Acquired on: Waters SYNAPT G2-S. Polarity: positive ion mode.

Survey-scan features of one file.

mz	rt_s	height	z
110.061	81	7.3e3	-
148.040	81	6.5e3	-
250.073	81	4.7e3	-
407.115	81	4.0e3	-
286.091	81	4.0e3	-
229.067	81	3.3e3	-
240.036	81	3.1e3	-
176.037	81	2.9e3	-
282.099	81	2.1e3	-
294.835	81	1.8e3	-
170.045	85	1.2e4	-
265.085	85	9.9e3	-
287.072	85	9.1e3	-
414.198	85	4.8e3	-
192.033	85	4.3e3	-
347.156	85	3.7e3	-
219.079	85	2.7e3	-
283.091	85	1.7e3	-
258.133	90	1.3e4	-
307.063	90	1.2e4	-
134.061	90	1.1e4	-
140.071	90	1.1e4	-
218.102	90	1.1e4	-
161.071	90	1.0e4	-
230.139	90	7.4e3	-
294.155	90	7.3e3	-
313.052	90	4.7e3	-
173.093	90	3.4e3	-
214.108	90	3.4e3	-
278.861	90	1.8e3	-
456.207	93	1.0e4	-
256.079	93	5.6e3	-
342.118	93	4.0e3	-
249.873	93	2.2e3	-
263.888	93	1.8e3	-
171.149	93	9.1e2	-
195.077	97	8.5e3	-
188.092	97	7.4e3	-
118.087	97	7.1e3	-
228.086	97	6.3e3	-
